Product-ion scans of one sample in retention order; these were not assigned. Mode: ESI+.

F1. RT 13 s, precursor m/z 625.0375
477.9909	4
540.0068	11
558.0164	4
622.0298	100
623.0326	19

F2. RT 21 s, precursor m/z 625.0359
477.9901	4
540.0064	11
558.0170	4
622.0297	100
623.0325	19

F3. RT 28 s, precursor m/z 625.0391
477.9901	4
540.0067	11
558.0170	4
622.0300	100
623.0324	18

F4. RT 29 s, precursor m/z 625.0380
477.9896	4
540.0063	12
558.0176	4
622.0298	100
623.0325	19

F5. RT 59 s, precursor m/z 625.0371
477.9901	5
540.0070	12
558.0171	4
622.0297	100
623.0320	19

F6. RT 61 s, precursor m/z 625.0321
477.9896	4
540.0066	12
558.0159	4
622.0293	100
623.0320	18

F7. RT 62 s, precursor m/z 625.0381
477.9899	5
540.0063	11
558.0167	4
622.0296	100
623.0330	19

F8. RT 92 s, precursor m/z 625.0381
477.9903	4
540.0071	12
558.0181	4
622.0300	100
623.0332	18

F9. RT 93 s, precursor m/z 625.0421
477.9899	4
540.0072	12
558.0181	4
622.0296	100
623.0327	19

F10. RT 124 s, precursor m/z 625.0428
477.9901	4
540.0068	11
558.0170	4
622.0297	100
623.0328	19

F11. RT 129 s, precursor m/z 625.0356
477.9889	4
540.0059	12
558.0168	4
622.0292	100
623.0330	19

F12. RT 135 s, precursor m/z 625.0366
477.9902	4
540.0062	11
558.0164	4
622.0296	100
623.0324	19

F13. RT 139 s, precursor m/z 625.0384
477.9896	4
540.0064	11
558.0169	4
622.0293	100
623.0328	18

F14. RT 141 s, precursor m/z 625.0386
477.9898	4
540.0071	12
558.0175	4
622.0298	100
623.0326	19

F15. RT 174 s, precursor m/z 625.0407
477.9904	4
540.0063	11
558.0168	4
622.0300	100
623.0325	18

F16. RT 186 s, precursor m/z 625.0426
477.9906	4
540.0075	11
558.0172	4
622.0302	100
623.0330	19

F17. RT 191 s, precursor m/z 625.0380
477.9904	5
540.0072	12
558.0179	4
622.0303	100
623.0331	19

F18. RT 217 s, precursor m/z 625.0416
477.9897	4
540.0068	12
558.0177	4
622.0302	100
623.0329	18

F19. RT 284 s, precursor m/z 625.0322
477.9907	4
540.0071	12
558.0182	4
622.0306	100
623.0332	18

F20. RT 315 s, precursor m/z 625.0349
477.9916	4
540.0073	11
558.0188	4
622.0303	100
623.0333	19

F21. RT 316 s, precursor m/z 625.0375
477.9904	5
540.0070	11
558.0173	4
622.0306	100
623.0341	18

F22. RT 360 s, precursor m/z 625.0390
477.9897	4
540.0067	11
558.0165	4
622.0295	100
623.0328	18

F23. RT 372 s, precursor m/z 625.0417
477.9895	4
540.0079	12
558.0168	4
622.0299	100
623.0322	19

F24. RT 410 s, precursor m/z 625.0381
477.9904	4
540.0073	12
558.0164	4
622.0302	100
623.0325	18

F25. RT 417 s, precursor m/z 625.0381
477.9909	5
540.0071	11
558.0189	4
622.0305	100
623.0335	19

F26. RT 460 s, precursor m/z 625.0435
477.9911	4
540.0077	11
558.0181	4
622.0303	100
623.0331	17

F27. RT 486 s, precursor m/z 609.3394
609.3418	100

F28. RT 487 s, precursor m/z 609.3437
607.3190	4
609.3410	100

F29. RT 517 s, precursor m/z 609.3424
607.3195	5
609.3412	100

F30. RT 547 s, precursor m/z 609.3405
283.2691	3
609.3409	100

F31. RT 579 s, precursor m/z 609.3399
609.3420	100

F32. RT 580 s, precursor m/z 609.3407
198.8644	2
607.3319	2
609.3403	100

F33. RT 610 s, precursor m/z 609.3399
80.9488	1
607.3231	2
609.3412	100

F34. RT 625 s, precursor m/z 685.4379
665.4622	1
685.4373	100

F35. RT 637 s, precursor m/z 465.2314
462.2256	11
463.2075	9
465.2299	100

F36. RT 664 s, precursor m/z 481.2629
158.9630	5
421.2165	5
461.4290	10
479.1981	8
479.2400	15
481.2645	100

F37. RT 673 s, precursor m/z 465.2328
90.9766	8
462.2283	5
463.2170	8
465.2332	100

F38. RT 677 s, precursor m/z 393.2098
158.9625	7
391.2056	27
393.2116	100

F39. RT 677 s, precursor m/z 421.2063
80.9485	9
90.9783	14
158.9624	5
216.9189	5
375.1989	7
418.2021	5
419.1888	5
421.2054	100

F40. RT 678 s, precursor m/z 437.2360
80.9493	5
107.9666	5
377.1836	4
435.2197	13
437.2355	100

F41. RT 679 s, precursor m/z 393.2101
90.9781	6
158.9653	5
226.9504	5
391.1638	8
391.2108	32
393.2096	100

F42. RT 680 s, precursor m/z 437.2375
435.1816	5
435.2212	16
437.2362	100

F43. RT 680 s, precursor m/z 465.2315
90.9794	12
158.9639	8
462.2285	7
463.2044	8
463.3127	10
465.2305	100

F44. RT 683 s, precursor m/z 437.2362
435.1879	5
435.2225	15
437.2365	100

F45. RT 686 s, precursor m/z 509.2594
327.1806	5
438.2458	4
506.2510	7
507.2482	13
507.3130	5
509.2582	100

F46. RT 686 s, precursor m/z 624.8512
477.9903	4
540.0068	12
558.0212	4
622.0296	100
623.0324	20

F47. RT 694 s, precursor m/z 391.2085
129.9876	11
158.9622	10
391.2082	100

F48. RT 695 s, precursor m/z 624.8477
475.9957	5
477.9937	5
540.0063	11
558.0156	4
622.0298	100
623.0342	18

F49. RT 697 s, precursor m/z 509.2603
507.2475	8
509.2595	100

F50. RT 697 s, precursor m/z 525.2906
184.9800	6
522.2687	9
522.5997	100
523.2707	28
523.6006	50
525.2913	83

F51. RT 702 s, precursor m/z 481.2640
80.9477	9
140.9717	7
158.9662	6
461.4296	10
462.4355	5
479.2501	19
481.2630	100

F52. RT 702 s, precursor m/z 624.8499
216.9213	4
226.9529	4
475.9943	4
477.9886	5
540.0052	10
558.0173	4
622.0298	100
623.0303	18

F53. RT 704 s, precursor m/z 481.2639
90.9780	7
216.9219	6
461.4303	8
479.2433	15
479.4403	7
481.2625	100

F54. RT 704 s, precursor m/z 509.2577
506.2590	7
507.2382	8
507.3348	5
509.2582	100

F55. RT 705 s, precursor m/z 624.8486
477.9885	4
540.0045	10
558.0163	3
622.0302	100
623.0334	16

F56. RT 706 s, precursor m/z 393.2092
90.9786	5
158.9636	7
226.9530	6
391.2079	20
393.2104	100

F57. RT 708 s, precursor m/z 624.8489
226.9535	3
393.9708	3
477.9895	4
540.0061	11
558.0184	5
622.0297	100
623.0314	19

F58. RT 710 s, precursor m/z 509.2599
371.1619	5
506.2545	7
507.2423	10
509.2592	100

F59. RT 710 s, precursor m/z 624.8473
158.9654	3
216.9223	4
226.9527	4
477.9905	5
540.0056	10
558.0157	3
622.0304	100
623.0336	14

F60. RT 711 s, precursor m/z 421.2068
82.9475	6
90.9774	12
158.9623	12
216.9254	6
218.9196	5
226.9534	6
419.1885	9
421.2031	100

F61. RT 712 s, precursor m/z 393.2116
158.9610	5
391.1605	5
391.2091	22
393.2105	100

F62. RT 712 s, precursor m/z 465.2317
90.9765	4
158.9659	6
462.2268	9
463.2139	7
465.2324	100

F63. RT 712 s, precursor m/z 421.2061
90.9772	7
158.9662	15
216.9230	6
218.9192	5
226.9530	7
418.2004	5
419.1928	9
421.2049	100

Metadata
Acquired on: impact
Study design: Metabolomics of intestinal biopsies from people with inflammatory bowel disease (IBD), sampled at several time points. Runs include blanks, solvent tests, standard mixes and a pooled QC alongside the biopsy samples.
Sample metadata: run type: blank
Keywords: IBD, Biopsy, GNPS, metabolomics
MassIVE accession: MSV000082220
